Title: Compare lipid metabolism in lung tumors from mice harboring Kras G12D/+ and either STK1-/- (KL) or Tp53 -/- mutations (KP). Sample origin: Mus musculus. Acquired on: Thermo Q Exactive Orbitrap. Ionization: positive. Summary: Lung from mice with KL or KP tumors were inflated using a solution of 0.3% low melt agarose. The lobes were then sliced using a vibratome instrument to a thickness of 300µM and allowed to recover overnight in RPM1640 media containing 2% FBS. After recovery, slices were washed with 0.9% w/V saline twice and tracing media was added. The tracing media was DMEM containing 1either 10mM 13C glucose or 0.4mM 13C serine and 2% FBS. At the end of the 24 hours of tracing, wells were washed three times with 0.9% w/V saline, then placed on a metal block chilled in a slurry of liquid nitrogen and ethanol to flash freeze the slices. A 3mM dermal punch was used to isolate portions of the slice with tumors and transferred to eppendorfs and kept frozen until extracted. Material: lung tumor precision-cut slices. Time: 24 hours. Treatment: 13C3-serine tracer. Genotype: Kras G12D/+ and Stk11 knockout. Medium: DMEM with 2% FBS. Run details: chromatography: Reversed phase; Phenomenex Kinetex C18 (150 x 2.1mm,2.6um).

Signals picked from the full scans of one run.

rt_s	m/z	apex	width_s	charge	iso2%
852	818.664	3.2e6	10	1	23
852	622.578	2.9e6	6	1	-
852	636.656	1.4e6	5	-	-
852	876.684	1.3e6	8	1	-
852	1303.296	7.0e5	3	1	-
852	1558.401	6.8e5	4	-	-
853	1296.251	4.1e6	4	1	45
853	1318.233	2.8e6	5	1	52
853	707.677	2.1e6	6	1	-
853	828.684	2.0e6	12	-	-
853	686.585	1.4e6	6	1	-
853	895.874	1.4e6	18	-	-
853	1554.385	7.0e5	7	1	102
854	570.546	5.3e6	6	-	-
854	894.871	1.1e6	18	-	-
854	810.637	7.1e5	8	-	-
854	612.608	2.6e6	6	1	-
854	728.582	2.3e6	6	1	-
854	892.865	1.5e6	17	-	-
854	1557.395	8.7e5	7	-	-
854	856.678	6.6e5	8	-	-
854	608.560	6.3e5	26	-	-
855	902.701	1.4e6	9	1	-
855	1578.375	1.2e6	7	1	66
855	955.808	1.1e6	5	-	-
855	829.687	9.0e5	14	-	-
855	634.631	7.7e5	6	-	-
855	940.866	6.3e5	27	-	-
855	978.820	1.1e6	17	-	-
855	896.878	8.3e5	23	-	-
855	1577.372	6.7e5	9	-	-
856	886.843	1.1e6	12	-	-
856	889.855	1.4e6	15	-	-
857	814.713	4.6e6	6	-	-
857	883.774	1.6e6	17	-	-
857	836.695	1.3e6	5	1	80
857	740.619	1.2e6	10	1	-
857	674.630	6.9e5	7	-	-
857	946.726	2.9e6	18	1	-
857	943.715	2.4e6	18	-	-
857	597.545	2.4e6	5	1	-
857	893.868	1.7e6	18	-	-
857	967.818	1.3e6	12	1	-
857	934.852	1.1e6	17	1	-
857	652.660	8.7e5	5	-	-
857	961.840	6.5e5	11	-	-
857	617.550	6.4e5	5	-	-
857	1029.867	6.4e5	19	-	-
857	981.770	6.3e5	32	-	-
858	619.527	5.4e6	5	1	-
858	852.684	3.4e6	7	-	-
858	802.632	2.7e6	9	1	32
858	954.750	1.9e6	15	-	-
858	782.760	1.3e6	16	-	-
858	888.851	6.7e5	13	-	-
858	928.832	7.2e6	23	-	-
858	671.573	6.5e6	15	-	-
859	1031.877	7.3e5	20	-	-
859	870.755	7.0e5	9	-	-
859	672.592	6.4e6	6	1	-
859	828.648	3.7e6	6	1	17
859	704.582	2.9e6	6	1	20
859	853.687	1.8e6	8	-	-
859	593.491	6.5e5	6	-	-
860	884.837	4.1e6	21	1	-
860	929.748	2.7e6	12	-	-
860	1003.843	1.7e6	13	1	32
860	1316.207	1.4e6	10	1	-
860	1030.804	8.9e5	13	1	-
860	812.672	7.1e5	19	-	-
860	948.733	6.8e5	20	-	-
860	578.521	2.8e6	7	-	-
860	932.807	2.2e6	24	1	28
860	846.686	2.2e6	14	-	-
860	914.767	7.8e5	13	-	-
860	1575.363	7.7e5	14	1	-
861	606.619	2.3e6	7	1	-
861	1318.235	1.6e6	4	1	-
861	758.383	1.0e6	5	1	-
861	1296.251	1.6e6	5	-	-
861	960.837	8.8e5	27	-	-
861	1225.138	8.2e5	4	-	-
861	1028.864	8.2e5	32	-	-
862	672.577	3.3e6	16	-	-
862	878.700	2.8e6	9	1	19
862	964.807	9.7e5	17	-	-
862	913.762	9.2e5	18	-	-
862	876.648	5.8e6	6	1	18
862	902.760	3.5e6	15	1	24
862	613.555	1.8e6	4	1	-
862	651.533	1.8e6	17	1	-
862	822.673	9.6e5	10	-	-
863	1315.204	1.2e6	11	-	-
863	596.561	5.5e6	6	1	-
863	826.713	6.8e5	5	1	-
864	956.809	9.9e5	30	-	-
864	959.863	6.2e5	13	-	-
865	889.726	6.6e5	27	-	-
866	882.791	7.9e5	15	1	-
866	660.593	6.9e5	7	1	-
